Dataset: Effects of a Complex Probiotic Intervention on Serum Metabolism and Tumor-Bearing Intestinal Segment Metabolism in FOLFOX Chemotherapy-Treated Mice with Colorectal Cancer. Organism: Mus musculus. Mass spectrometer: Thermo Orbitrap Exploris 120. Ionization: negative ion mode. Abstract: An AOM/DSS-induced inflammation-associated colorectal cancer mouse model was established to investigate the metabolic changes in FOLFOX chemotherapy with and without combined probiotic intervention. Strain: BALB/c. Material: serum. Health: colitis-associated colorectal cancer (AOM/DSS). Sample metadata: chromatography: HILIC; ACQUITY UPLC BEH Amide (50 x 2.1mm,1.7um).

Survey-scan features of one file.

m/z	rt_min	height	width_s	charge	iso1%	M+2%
410.986	4.30	1.8e4	20	-	-	-
595.770	4.31	6.4e4	5	2	60	-
229.010	4.31	5.3e4	3	-	-	-
230.039	4.31	2.8e4	24	-	-	-
300.048	4.31	2.6e4	13	-	-	-
175.024	4.32	7.1e5	4	1	7	-
157.014	4.32	8.1e4	4	-	-	-
337.081	4.32	2.0e4	3	-	-	-
162.030	4.34	4.4e4	47	-	-	-
192.972	4.35	1.8e4	36	-	-	-
344.957	4.37	3.1e4	30	-	-	-
141.016	4.38	8.4e5	5	-	-	-
616.192	4.39	1.0e5	3	2	54	-
426.960	4.39	2.1e4	30	-	-	-
794.823	4.41	1.0e5	3	2	81	-
410.458	4.41	1.9e4	3	-	-	-
274.975	4.42	3.3e4	35	-	-	-
158.993	4.45	1.5e5	7	-	-	-
242.051	4.45	4.0e4	58	-	-	-
660.291	4.46	1.5e5	4	2	59	-
710.815	4.46	5.7e4	5	2	59	-
305.022	4.47	2.5e4	44	-	-	-
174.988	4.50	2.0e5	16	-	-	-
781.317	4.53	3.2e5	4	2	81	-
792.810	4.53	2.2e4	3	-	-	-
520.877	4.53	1.9e4	3	-	-	-
101.024	4.56	5.1e5	12	-	-	-
804.330	4.56	7.3e4	3	-	-	-
818.851	4.57	1.3e6	5	2	83	-
117.019	4.57	1.5e5	19	-	-	-
829.842	4.57	1.3e5	5	2	96	-
196.994	4.57	1.2e5	75	-	-	-
545.565	4.57	1.0e5	5	3	84	-
837.828	4.57	5.6e4	3	2	54	-
840.834	4.57	5.5e4	4	2	68	-
90.984	4.57	4.7e4	5	-	-	-
91.040	4.57	3.9e4	5	-	-	-
859.367	4.57	3.3e4	4	2	87	-
849.818	4.57	2.7e4	4	-	-	-
859.811	4.57	2.6e4	3	-	-	-
463.011	4.57	2.2e4	30	-	-	-
141.016	4.58	9.0e5	11	-	-	-
768.327	4.58	2.5e5	5	2	72	-
143.991	4.58	8.3e4	42	-	-	-
259.022	4.58	6.4e4	12	-	-	-
787.316	4.58	4.6e4	5	2	89	-
848.819	4.58	3.0e4	5	-	-	-
203.103	4.58	2.9e4	16	-	-	-
511.883	4.58	1.8e4	3	-	-	-
133.014	4.59	1.0e6	17	-	-	-
88.988	4.59	9.1e5	6	-	-	-
673.704	4.59	8.5e4	6	2	62	-
796.323	4.59	7.7e4	4	2	75	-
154.975	4.59	3.3e4	16	-	-	-
387.025	4.59	2.4e4	39	-	-	-
161.009	4.61	4.2e4	20	-	-	-
899.877	4.61	4.0e4	3	-	-	-
846.378	4.61	2.4e4	5	-	-	-
221.030	4.61	1.9e4	17	-	-	-
155.034	4.61	1.8e4	53	-	-	-
101.024	4.62	5.9e5	5	-	-	-
804.320	4.62	2.7e5	3	2	77	-
896.901	4.62	1.3e5	5	2	103	-
195.050	4.62	1.1e5	62	-	-	-
967.687	4.62	5.3e4	6	-	-	-
75.009	4.62	2.8e4	39	-	-	-
140.011	4.62	2.5e4	12	-	-	-
407.976	4.62	2.1e4	15	-	-	-
147.029	4.63	8.2e4	43	-	-	-
163.024	4.63	3.7e4	23	-	-	-
299.005	4.63	3.4e4	41	-	-	-
381.008	4.63	2.9e4	38	-	-	-
223.019	4.63	2.8e4	42	-	-	-
870.920	4.63	2.7e4	15	-	-	-
274.989	4.63	2.7e4	21	-	-	-
239.016	4.63	2.7e4	23	-	-	-
89.991	4.63	2.3e4	17	-	-	-
870.621	4.63	2.1e4	9	-	-	-
382.976	4.63	2.0e4	15	-	-	-
314.857	4.63	1.9e4	24	-	-	-
242.079	4.65	4.2e4	6	-	-	-
967.243	4.65	2.9e4	8	3	162	-
312.855	4.66	4.4e4	20	-	-	-
302.146	4.66	2.8e4	9	-	-	-
308.854	4.66	2.0e4	24	-	-	-
305.000	4.67	4.0e4	14	-	-	-
360.952	4.67	3.3e4	18	-	-	-
340.930	4.68	9.5e4	19	-	-	-
274.140	4.68	6.4e4	9	-	-	-
967.465	4.68	5.0e4	6	3	98	-
968.022	4.68	2.7e4	15	-	-	-
967.353	4.68	2.6e4	9	-	-	-
170.991	4.68	2.2e4	36	-	-	-
824.751	4.70	4.0e4	4	2	61	-
112.040	4.70	2.5e4	45	-	-	-
425.080	4.71	6.9e4	14	-	-	-
176.044	4.71	2.3e4	19	-	-	-
969.582	4.71	2.2e4	8	-	-	-
870.720	4.71	1.9e4	12	-	-	-
1088.900	4.72	4.7e4	18	-	-	-
